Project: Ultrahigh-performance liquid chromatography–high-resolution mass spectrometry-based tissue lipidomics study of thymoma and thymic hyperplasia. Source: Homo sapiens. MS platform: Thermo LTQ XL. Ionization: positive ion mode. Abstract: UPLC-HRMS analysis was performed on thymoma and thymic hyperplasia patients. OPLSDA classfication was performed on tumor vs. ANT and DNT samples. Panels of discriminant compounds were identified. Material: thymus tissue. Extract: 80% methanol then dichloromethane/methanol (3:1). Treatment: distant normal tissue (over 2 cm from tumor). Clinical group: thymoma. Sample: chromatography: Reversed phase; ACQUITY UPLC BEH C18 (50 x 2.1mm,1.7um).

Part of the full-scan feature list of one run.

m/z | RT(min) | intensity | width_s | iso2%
196.809 | 13.45 | 7.7e3 | 7 | -
189.558 | 13.45 | 6.0e3 | 21 | -
815.282 | 13.48 | 1.4e4 | 21 | -
759.200 | 13.50 | 1.3e4 | 7 | -
758.175 | 13.50 | 7.9e3 | 20 | -
758.273 | 13.50 | 7.3e3 | 22 | 64
196.154 | 13.52 | 5.8e3 | 33 | -
758.164 | 13.57 | 7.2e3 | 21 | -
759.191 | 13.63 | 8.1e3 | 8 | -
760.198 | 13.63 | 7.2e3 | 8 | -
145.169 | 13.64 | 7.4e4 | 44 | -
802.628 | 13.64 | 9.8e3 | 29 | -
196.801 | 13.64 | 6.9e3 | 11 | -
799.667 | 13.77 | 7.4e4 | 18 | -
850.666 | 13.77 | 3.0e4 | 15 | 18
614.570 | 13.81 | 3.2e4 | 12 | 6
324.216 | 13.83 | 3.5e4 | 130 | -
801.672 | 13.83 | 7.0e3 | 15 | -
586.538 | 13.86 | 1.4e4 | 13 | -
196.803 | 13.86 | 6.6e3 | 21 | -
801.653 | 13.86 | 6.3e3 | 28 | -
690.601 | 13.88 | 4.2e4 | 10 | 8
756.611 | 13.88 | 5.6e3 | 11 | -
662.570 | 13.90 | 5.0e4 | 11 | 6
650.642 | 13.90 | 1.1e4 | 14 | -
480.307 | 13.90 | 7.1e3 | 12 | -
782.604 | 13.92 | 4.8e4 | 12 | 9
762.598 | 13.92 | 2.1e4 | 14 | -
531.349 | 13.92 | 5.6e3 | 51 | -
774.635 | 13.94 | 4.3e4 | 14 | 12
824.649 | 13.94 | 2.3e4 | 14 | -
617.509 | 13.94 | 1.3e4 | 12 | -
665.491 | 13.94 | 6.8e3 | 12 | -
132.101 | 13.95 | 8.1e4 | 51 | -
800.650 | 13.95 | 1.3e4 | 28 | -
818.587 | 13.95 | 9.7e3 | 53 | -
902.697 | 13.97 | 6.6e3 | 12 | -
330.336 | 13.99 | 2.7e4 | 244 | -
818.683 | 14.01 | 8.9e3 | 17 | -
790.556 | 14.01 | 8.2e3 | 35 | -
